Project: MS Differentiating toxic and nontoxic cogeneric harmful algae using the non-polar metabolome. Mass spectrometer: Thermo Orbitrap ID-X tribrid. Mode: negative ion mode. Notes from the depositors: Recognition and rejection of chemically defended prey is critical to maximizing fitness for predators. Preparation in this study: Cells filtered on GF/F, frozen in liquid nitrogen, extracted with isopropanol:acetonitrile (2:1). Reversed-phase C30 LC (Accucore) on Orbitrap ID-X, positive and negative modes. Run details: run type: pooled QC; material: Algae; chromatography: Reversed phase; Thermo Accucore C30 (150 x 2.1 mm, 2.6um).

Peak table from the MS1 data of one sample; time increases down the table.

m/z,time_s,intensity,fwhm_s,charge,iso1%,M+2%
421.275,128,2.1e5,6,-,-,-
987.497,128,1.9e5,5,-,-,-
655.442,128,1.9e5,35,-,-,-
399.348,128,1.8e5,7,-,-,-
681.458,128,1.6e5,28,1,43,-
557.405,128,1.5e5,23,-,-,-
697.453,128,1.3e5,21,-,-,-
649.468,128,1.3e5,4,-,-,-
862.532,128,1.2e5,10,-,-,-
765.516,128,1.2e5,6,-,-,-
626.435,128,1.2e5,18,-,-,-
959.502,128,1.1e5,7,-,-,-
594.445,128,1.1e5,3,-,-,-
797.542,128,1.1e5,3,-,-,-
553.412,129,5.6e5,13,-,-,-
159.975,129,4.8e5,7,-,-,-
471.370,129,3.8e5,6,1,26,-
413.364,129,3.8e5,5,-,-,-
501.267,129,2.9e5,4,-,-,-
651.448,129,2.7e5,12,1,37,-
485.349,129,2.5e5,5,-,-,-
639.388,129,2.2e5,3,-,-,-
452.347,129,2.2e5,5,-,-,-
558.192,129,2.2e5,3,-,-,-
613.432,129,2.1e5,19,-,-,-
325.184,129,1.6e5,4,-,-,-
623.416,129,1.6e5,25,-,-,-
852.478,129,1.3e5,8,-,-,-
755.532,129,1.2e5,6,-,-,-
341.212,129,1.2e5,2,-,-,-
741.480,129,1.1e5,5,-,-,-
720.352,130,5.6e5,3,1,47,-
353.306,130,3.9e5,6,-,-,-
527.397,130,3.4e5,18,1,32,-
590.346,130,3.3e5,3,-,-,-
565.410,130,3.3e5,15,-,-,-
723.417,130,2.4e5,3,-,-,-
1306.714,130,2.3e5,2,-,-,-
877.462,130,1.9e5,7,1,50,-
711.469,130,1.9e5,9,-,-,-
699.505,130,1.3e5,3,-,-,-
679.442,130,1.3e5,20,-,-,-
580.429,130,1.3e5,19,-,-,-
751.500,130,1.2e5,12,-,-,-
809.542,130,1.2e5,6,-,-,-
640.451,130,1.1e5,13,-,-,-
539.396,130,6.7e5,19,-,-,-
170.833,130,5.2e5,4,-,-,-
168.836,130,4.1e5,4,-,-,-
172.830,130,3.1e5,4,-,-,-
788.496,130,2.7e5,4,1,40,-
866.510,130,2.5e5,9,-,-,-
395.263,130,2.3e5,4,-,-,-
755.419,130,2.3e5,2,-,-,-
637.432,130,2.0e5,28,-,-,-
571.421,130,1.8e5,11,-,-,-
903.440,130,1.8e5,4,-,-,-
172.832,130,1.7e5,4,-,-,-
795.274,130,1.7e5,3,-,-,-
765.410,130,1.3e5,3,-,-,-
737.485,130,1.1e5,8,-,-,-
355.321,131,2.8e5,4,-,-,-
499.401,131,2.2e5,9,-,-,-
966.541,131,2.0e5,6,-,-,-
854.488,131,1.7e5,10,-,-,-
993.534,131,3.9e5,8,1,27,-
413.339,131,1.7e5,4,-,-,-
174.829,131,1.7e5,3,-,-,-
1075.511,131,1.7e5,7,-,-,-
893.494,131,1.6e5,12,-,-,-
724.410,131,1.5e5,3,-,-,-
1284.549,131,1.4e5,2,-,-,-
399.254,131,1.4e5,3,-,-,-
655.421,131,1.3e5,3,-,-,-
997.494,131,1.3e5,3,-,-,-
961.517,132,5.6e5,6,1,56,-
367.264,132,3.2e5,3,-,-,-
701.427,132,2.6e5,5,1,49,-
503.315,132,2.6e5,4,-,-,-
439.274,132,2.2e5,4,-,-,-
674.412,132,1.3e5,3,-,-,-
459.312,132,1.2e5,3,-,-,-
725.377,132,4.2e5,4,2,71,-
301.217,132,4.2e5,3,-,-,-
755.425,132,2.7e5,3,1,54,-
767.426,132,2.3e5,3,1,50,-
562.323,132,2.2e5,2,-,-,-
848.553,132,2.0e5,3,-,-,-
369.207,132,1.9e5,4,-,-,-
487.320,132,1.7e5,6,-,-,-
881.493,132,1.5e5,7,-,-,-
847.452,132,1.5e5,3,-,-,-
401.143,132,1.3e5,3,-,-,-
259.002,132,1.2e5,6,-,-,-
345.104,132,1.1e5,32,-,-,-
708.386,133,2.9e5,4,2,114,-
1665.959,133,1.7e5,5,-,-,-
1726.068,133,1.6e5,4,1,117,-
427.380,133,1.6e5,7,-,-,-
703.338,133,1.5e5,3,-,-,-
344.080,133,1.4e5,3,-,-,-
483.300,133,1.3e5,3,-,-,-
556.429,133,1.2e5,10,-,-,-
803.426,134,5.8e5,4,1,49,-
489.278,134,4.5e5,4,1,29,-
563.343,134,3.1e5,4,-,-,-
881.449,134,2.6e5,4,1,59,-
661.417,134,2.5e5,3,-,-,-
383.259,134,2.4e5,2,-,-,-
404.302,134,2.3e5,2,-,-,-
567.299,134,1.9e5,4,-,-,-
1415.785,134,1.5e5,2,-,-,-
423.007,134,1.2e5,4,-,-,-
323.013,134,1.1e5,4,-,-,-
711.231,134,5.6e5,3,1,50,-
365.236,134,3.9e5,3,-,-,-
818.543,134,3.7e5,3,1,57,-
493.358,134,3.5e5,3,1,26,-
748.431,134,3.0e5,3,-,-,-
552.332,134,2.3e5,6,-,-,-
853.478,134,2.0e5,5,-,-,-
727.226,134,2.0e5,3,-,-,-
627.447,134,1.8e5,21,-,-,-
912.549,134,1.3e5,3,-,-,-
355.019,134,1.3e5,12,-,-,-
470.357,134,1.1e5,5,-,-,-
541.449,134,1.1e5,5,-,-,-
277.218,135,3.3e5,3,-,-,-
658.372,135,3.1e5,3,-,-,-
833.425,135,3.1e5,3,-,-,-
699.195,135,2.7e5,3,1,36,-
829.465,135,2.4e5,3,-,-,-
655.478,135,2.3e5,12,1,46,-
926.600,135,2.0e5,3,1,72,-
782.470,135,1.9e5,3,-,-,-
1756.115,135,1.7e5,4,1,121,67
974.585,135,1.6e5,2,-,-,-
570.445,135,1.2e5,10,-,-,-
882.574,136,6.0e5,3,1,59,-
720.490,136,5.9e5,4,1,38,-
1025.489,136,3.0e5,7,-,-,-
173.436,136,2.7e5,12,-,-,-
239.060,136,2.6e5,4,-,-,-
581.140,136,2.1e5,2,-,-,-
723.416,136,2.1e5,4,-,-,-
724.464,136,1.9e5,2,-,-,-
667.910,136,1.7e5,2,-,-,-
627.357,136,1.5e5,3,-,-,-
367.321,136,1.5e5,4,-,-,-
1265.983,136,1.4e5,13,-,-,-
817.430,136,1.3e5,6,-,-,-
911.442,136,1.3e5,5,-,-,-
926.531,136,1.1e5,6,-,-,-
544.296,136,3.5e5,3,-,-,-
1033.538,136,3.2e5,6,1,43,-
420.289,136,2.5e5,4,-,-,-
797.449,136,2.3e5,5,1,57,-
641.406,136,1.6e5,3,-,-,-
478.391,136,1.4e5,3,-,-,-
739.500,136,1.4e5,19,-,-,-
964.580,136,1.1e5,6,-,-,-
758.422,137,7.0e5,4,2,85,-
667.409,137,5.3e5,4,2,84,-
629.322,137,2.6e5,4,-,-,-
384.312,137,2.5e5,3,-,-,-
1335.827,137,2.1e5,3,1,85,-
498.306,137,1.5e5,2,-,-,-
503.352,137,1.2e5,5,-,-,-
667.388,137,1.1e5,6,-,-,-
343.285,137,3.0e5,4,-,-,-
763.440,137,2.1e5,2,-,-,-
596.461,137,1.9e5,4,-,-,-
622.417,137,1.3e5,2,-,-,-
913.458,137,1.2e5,3,-,-,-
816.527,138,2.8e5,4,1,67,-
471.333,138,2.2e5,11,-,-,-
299.099,138,2.1e5,14,-,-,-
799.464,138,1.9e5,5,1,55,-
729.491,138,1.7e5,4,-,-,-
835.441,138,1.7e5,6,-,-,-
751.443,138,1.5e5,16,-,-,-
405.017,138,1.4e5,10,-,-,-
437.364,138,7.1e5,12,1,28,-
541.412,138,5.5e5,20,-,-,-
447.297,138,4.8e5,4,1,29,-
449.364,138,4.3e5,4,-,-,-
989.548,138,3.7e5,5,1,65,-
502.376,138,2.3e5,4,-,-,-
761.461,138,2.1e5,3,-,-,-
907.510,138,2.1e5,5,-,-,-
449.312,138,1.9e5,3,-,-,-
409.263,138,1.8e5,3,-,-,-
1722.003,138,1.8e5,4,-,-,-
524.360,138,1.5e5,8,-,-,-
779.532,138,1.3e5,8,-,-,-
769.454,138,1.2e5,7,-,-,-
769.547,138,1.1e5,6,-,-,-
741.354,139,6.5e5,3,1,34,-
365.248,139,5.9e5,3,-,-,-
231.932,139,3.3e5,8,-,-,-
655.338,139,3.0e5,3,1,38,-
719.946,139,2.9e5,3,2,60,-
437.258,139,2.3e5,3,-,-,-
379.234,139,2.3e5,3,-,-,-
709.489,139,2.2e5,26,-,-,-
1365.976,139,1.8e5,14,-,-,-
755.382,139,1.5e5,4,-,-,-
783.563,139,1.4e5,6,-,-,-
835.488,139,1.3e5,3,-,-,-
717.425,139,1.1e5,4,-,-,-
528.400,139,1.1e5,4,-,-,-
1437.895,139,7.2e5,4,1,107,40
425.306,139,7.1e5,3,1,29,-
591.357,139,5.8e5,3,1,23,-
807.451,139,5.5e5,3,1,58,-
643.421,139,4.2e5,3,1,34,-
877.499,139,3.9e5,3,1,47,-
1454.922,139,3.0e5,3,1,96,61
453.290,139,1.8e5,2,-,-,-
887.483,139,1.7e5,7,-,-,-
781.455,139,1.4e5,7,-,-,-
1214.224,139,1.3e5,2,-,-,-
655.388,139,1.2e5,11,-,-,-
512.360,139,1.2e5,4,-,-,-
889.499,140,6.8e5,3,1,52,-
715.404,140,5.2e5,3,2,94,-
170.833,140,4.2e5,3,-,-,-
895.544,140,3.3e5,11,-,-,-
352.285,140,2.4e5,5,-,-,-
172.830,140,2.3e5,4,-,-,-
757.436,140,1.9e5,13,1,50,-
963.935,140,1.7e5,6,-,-,-
1026.493,140,1.5e5,6,-,-,-
656.333,140,1.4e5,2,-,-,-
450.367,140,1.1e5,4,-,-,-
168.836,141,2.5e5,4,-,-,-
411.359,141,2.5e5,3,-,-,-
848.553,141,2.4e5,6,-,-,-
539.306,141,1.9e5,3,-,-,-
291.008,141,1.3e5,3,-,-,-
771.469,141,1.2e5,5,-,-,-
725.430,141,1.2e5,7,-,-,-
864.548,141,1.2e5,13,-,-,-
383.353,141,2.6e5,7,-,-,-
667.421,141,1.5e5,2,-,-,-
619.361,141,1.2e5,3,-,-,-
793.442,141,1.1e5,2,-,-,-
890.564,142,3.3e5,11,-,-,-
954.632,142,2.3e5,3,1,77,-
940.580,142,4.5e5,2,1,52,-
1002.616,142,2.4e5,2,-,-,-
527.433,143,5.4e5,7,1,34,-
377.268,143,5.0e5,2,-,-,-
497.349,143,3.4e5,6,-,-,-
737.521,143,2.4e5,9,-,-,-
861.420,143,2.3e5,6,-,-,-
893.583,143,1.4e5,7,-,-,-
159.975,143,7.1e5,7,-,-,-
894.541,143,6.8e5,10,-,-,-
625.468,143,5.7e5,6,1,33,-
513.417,143,5.0e5,7,-,-,-
569.442,143,4.5e5,6,1,45,-
463.380,143,4.3e5,4,-,-,-
687.393,143,4.2e5,4,1,37,-
653.463,143,4.1e5,5,-,-,-
421.275,143,4.0e5,3,-,-,-
555.426,143,3.9e5,12,-,-,-
327.290,143,3.7e5,3,-,-,-
607.458,143,3.7e5,8,-,-,-
681.494,143,3.5e5,7,-,-,-
541.449,143,3.3e5,7,1,49,-
759.451,143,3.0e5,3,-,-,-
549.417,143,2.9e5,6,-,-,-
441.395,143,2.8e5,7,-,-,-
725.521,143,2.8e5,5,-,-,-
891.567,143,2.7e5,5,-,-,-
721.526,143,2.6e5,7,-,-,-
591.463,143,2.5e5,12,-,-,-
723.505,143,2.5e5,10,-,-,-
427.201,143,2.3e5,4,-,-,-
795.563,143,2.3e5,2,-,-,-
753.459,143,2.3e5,13,-,-,-
663.520,143,2.2e5,7,-,-,-
598.440,143,2.2e5,3,-,-,-
948.585,143,2.1e5,6,-,-,-
613.468,143,2.0e5,7,-,-,-
847.487,143,1.9e5,7,-,-,-
641.463,143,1.9e5,8,-,-,-
821.485,143,1.8e5,3,-,-,-
695.547,143,1.7e5,14,-,-,-
669.377,143,1.5e5,4,-,-,-
1665.957,143,1.4e5,9,-,-,-
826.446,144,7.0e5,3,-,-,-
583.457,144,7.0e5,6,1,52,-
469.354,144,6.8e5,4,-,-,-
876.585,144,6.6e5,3,1,55,-
297.244,144,6.2e5,4,-,-,-
593.478,144,6.2e5,6,-,-,-
537.417,144,6.2e5,13,1,49,-
566.328,144,6.2e5,3,-,-,-
444.333,144,6.2e5,6,-,-,-
707.420,144,6.1e5,4,1,49,-
497.386,144,6.1e5,4,-,-,-
869.473,144,6.0e5,4,1,46,-
507.406,144,6.0e5,5,1,30,-
509.386,144,5.9e5,29,-,-,-
553.412,144,5.9e5,4,1,30,-
479.411,144,5.6e5,6,1,33,-
455.302,144,5.5e5,3,-,-,-
623.452,144,5.5e5,4,1,38,-
637.468,144,5.4e5,6,1,38,-
481.300,144,5.3e5,2,-,-,-
511.438,144,5.1e5,7,-,-,-
468.378,144,5.0e5,3,-,-,-
651.484,144,4.7e5,6,1,54,-
455.338,144,4.7e5,3,-,-,-
757.420,144,4.6e5,3,1,75,-
621.473,144,4.5e5,6,1,55,-
681.531,144,4.0e5,7,1,41,-
787.477,144,3.7e5,3,-,-,-
285.244,144,3.7e5,3,-,-,-
951.494,144,3.6e5,2,-,-,-
665.536,144,3.6e5,4,-,-,-
765.446,144,3.6e5,3,-,-,-
443.302,144,3.4e5,3,-,-,-
593.442,144,3.4e5,6,-,-,-
849.501,144,3.4e5,7,1,60,-
585.364,144,3.4e5,3,-,-,-
457.333,144,3.2e5,3,-,-,-
805.488,144,3.0e5,5,1,75,-
909.525,144,3.0e5,3,-,-,-
683.510,144,2.9e5,7,-,-,-
553.389,144,2.7e5,3,-,-,-
598.328,144,2.7e5,3,-,-,-
649.468,144,2.7e5,4,-,-,-
524.405,144,2.6e5,5,-,-,-
649.505,144,2.6e5,6,-,-,-
509.362,144,2.4e5,3,-,-,-
677.499,144,2.4e5,6,-,-,-
711.542,144,2.4e5,7,-,-,-
707.510,144,2.3e5,13,-,-,-
669.494,144,2.3e5,8,-,-,-
777.446,144,2.3e5,7,-,-,-
765.552,144,2.2e5,6,-,-,-
767.568,144,2.2e5,7,-,-,-
856.579,144,2.1e5,3,-,-,-
853.543,144,2.1e5,5,-,-,-
781.584,144,2.0e5,6,-,-,-
605.442,144,1.9e5,3,-,-,-
599.452,144,1.9e5,12,-,-,-
473.293,144,1.9e5,5,-,-,-
680.519,144,1.8e5,9,-,-,-
781.547,144,1.8e5,4,-,-,-
979.567,144,1.7e5,5,-,-,-
465.336,144,1.7e5,4,-,-,-
793.547,144,1.6e5,8,-,-,-
584.425,144,1.5e5,4,-,-,-
449.328,144,1.2e5,7,-,-,-
455.411,144,7.0e5,4,1,34,-
939.536,144,7.0e5,4,1,53,-
353.306,144,6.0e5,3,-,-,-
809.505,144,5.9e5,3,-,-,-
579.463,144,5.0e5,6,1,49,-
521.422,144,4.9e5,6,1,46,-
481.427,144,4.8e5,5,-,-,-
653.500,144,4.4e5,7,1,61,-
479.375,144,4.2e5,5,1,47,-
665.500,144,4.2e5,6,1,67,-
579.426,144,4.1e5,5,-,-,-
695.510,144,4.1e5,7,1,50,-
611.452,144,4.1e5,22,1,40,-
787.427,144,3.8e5,3,-,-,-
551.469,144,3.8e5,4,-,-,-
637.505,144,3.8e5,6,-,-,-
881.449,144,3.7e5,3,-,-,-
665.463,144,3.4e5,4,-,-,-
173.436,144,3.1e5,5,-,-,-
883.510,144,3.0e5,3,-,-,-
424.351,144,3.0e5,6,-,-,-
843.427,144,3.0e5,9,-,-,-
624.492,144,2.9e5,7,-,-,-
892.580,144,2.9e5,16,-,-,-
863.436,144,2.6e5,7,-,-,-
499.365,144,2.6e5,4,-,-,-
786.428,144,2.6e5,3,-,-,-
779.568,144,2.6e5,7,-,-,-
577.447,144,2.5e5,6,-,-,-
255.233,144,2.5e5,2,-,-,-
682.497,144,2.5e5,6,-,-,-
735.542,144,2.3e5,6,-,-,-
784.428,144,2.2e5,2,-,-,-
785.426,144,2.2e5,3,-,-,-
325.184,144,2.2e5,5,-,-,-
795.599,144,2.2e5,5,-,-,-
639.520,144,2.2e5,6,-,-,-
669.437,144,2.2e5,3,-,-,-
697.489,144,2.2e5,21,-,-,-
493.427,144,2.1e5,4,-,-,-
653.536,144,2.0e5,7,-,-,-
641.499,144,1.9e5,19,-,-,-
